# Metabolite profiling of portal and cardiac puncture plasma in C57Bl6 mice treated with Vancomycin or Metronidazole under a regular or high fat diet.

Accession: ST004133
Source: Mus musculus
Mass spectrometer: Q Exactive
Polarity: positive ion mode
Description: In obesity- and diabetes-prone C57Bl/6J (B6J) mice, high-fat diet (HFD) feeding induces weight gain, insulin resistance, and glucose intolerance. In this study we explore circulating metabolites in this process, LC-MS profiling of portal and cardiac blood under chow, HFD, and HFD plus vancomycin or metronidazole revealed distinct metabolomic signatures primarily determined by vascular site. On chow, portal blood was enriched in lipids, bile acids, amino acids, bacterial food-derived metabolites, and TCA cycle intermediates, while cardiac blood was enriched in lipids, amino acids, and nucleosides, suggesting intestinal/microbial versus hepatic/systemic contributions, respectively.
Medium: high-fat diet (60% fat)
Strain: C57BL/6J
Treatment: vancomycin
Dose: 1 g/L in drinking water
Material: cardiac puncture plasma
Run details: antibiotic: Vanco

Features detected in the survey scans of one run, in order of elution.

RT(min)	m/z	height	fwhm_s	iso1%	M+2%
7.69	710.648	6.1e5	2	-	-
7.69	778.634	2.8e5	3	-	-
7.69	609.291	1.8e5	2	-	-
7.70	374.806	2.4e6	3	6	36
7.70	276.869	1.6e6	4	3	-
7.70	252.044	9.5e5	5	-	-
7.70	626.687	8.6e5	2	11	70
7.70	546.724	4.4e5	2	-	-
7.70	79.989	4.0e5	4	-	-
7.70	210.881	3.9e5	4	-	-
7.70	694.673	3.9e5	3	-	-
7.70	794.608	3.4e5	2	-	-
7.70	780.631	2.2e5	2	-	-
7.70	294.841	8.8e5	3	-	-
7.70	528.753	5.3e5	4	-	-
7.70	126.920	4.2e5	4	-	-
7.70	462.764	3.3e5	2	-	-
7.70	612.711	3.0e5	2	-	-
7.70	796.606	2.6e5	2	-	-
7.70	774.210	1.9e5	3	-	-
7.71	690.250	8.7e5	3	27	14
7.71	610.713	5.2e5	3	-	-
7.71	712.646	4.1e5	2	-	-
7.71	696.672	2.5e5	2	-	-
7.71	730.243	2.5e6	3	-	-
7.71	570.342	5.3e5	3	-	-
7.71	166.950	2.4e5	3	-	-
7.71	71.808	2.2e5	3	-	-
7.71	254.159	2.1e5	5	-	-
7.72	642.251	2.3e6	3	37	13
7.72	726.212	7.6e5	3	29	-
7.72	732.242	7.5e5	3	26	-
7.72	586.324	5.2e5	4	29	-
7.72	798.229	3.2e5	3	-	-
7.72	731.246	9.0e5	3	-	-
7.72	548.369	6.9e5	3	37	-
7.72	207.205	3.8e5	4	-	-
7.72	632.311	1.8e5	3	-	-
7.73	702.212	2.5e5	3	-	-
7.73	531.820	2.1e5	1	-	-
7.73	447.858	2.0e5	3	-	-
7.73	536.369	1.9e5	2	-	-
7.73	618.252	8.3e5	3	39	10
7.73	714.269	7.3e5	3	33	-
7.73	710.238	1.9e5	3	-	-
7.74	184.072	7.0e5	4	-	-
7.74	131.090	4.3e5	4	-	-
7.74	347.923	3.8e5	4	-	-
7.74	365.895	2.0e5	2	-	-
7.74	281.935	1.8e5	2	-	-
7.74	86.096	2.1e6	3	-	-
7.74	630.309	1.5e6	4	30	-
7.74	666.252	1.3e6	3	30	16
7.74	279.936	8.4e5	3	-	-
7.74	363.897	5.9e5	3	-	-
7.74	750.210	4.3e5	2	33	-
7.74	506.357	4.0e5	3	-	-
7.74	719.334	3.4e5	3	48	-
7.74	247.127	3.0e5	4	-	-
7.74	734.239	2.0e5	2	-	-
7.74	130.122	1.8e5	2	-	-
7.75	584.308	2.3e6	3	40	-
7.75	261.926	3.4e5	2	-	-
7.75	330.109	2.7e5	3	-	-
7.75	728.227	2.2e5	2	-	-
7.75	431.884	1.9e5	2	-	-
7.75	644.268	9.1e5	4	31	-
7.76	223.971	5.6e5	3	-	-
7.76	556.276	3.1e5	3	-	-
7.76	263.963	3.5e5	3	-	-
7.76	739.304	1.9e5	2	-	-
7.76	130.049	8.0e5	3	-	-
7.76	650.278	4.6e5	4	32	-
7.76	84.044	2.2e5	3	-	-
7.76	717.317	1.8e5	3	-	-
7.77	566.317	2.1e6	3	33	-
7.77	180.002	2.1e6	3	6	8
7.77	102.054	2.0e6	3	4	-
7.77	207.997	2.7e5	3	-	-
7.77	548.308	1.6e6	3	30	10
7.77	74.060	1.3e6	4	-	-
7.78	628.294	5.6e5	3	30	-
7.78	512.358	3.2e5	3	-	-
7.78	158.921	2.2e5	2	-	-
7.79	106.049	1.8e6	1	-	-
7.79	164.028	4.2e5	3	-	-
7.79	144.981	2.9e5	4	-	-
7.79	532.277	2.7e5	2	47	-
7.79	282.117	2.2e5	3	-	-
7.80	150.112	5.4e5	2	-	-
7.80	532.335	3.5e5	3	35	-
7.80	580.275	1.9e5	2	26	-
7.80	626.277	5.1e5	4	28	-
7.80	130.086	4.9e5	3	-	-
7.80	181.960	6.7e5	3	-	-
7.80	139.122	2.1e5	4	-	-
7.80	118.064	2.0e5	5	-	-
7.80	376.205	2.0e5	2	-	-
7.81	246.168	1.1e6	5	12	-
7.81	610.304	3.1e5	3	-	-
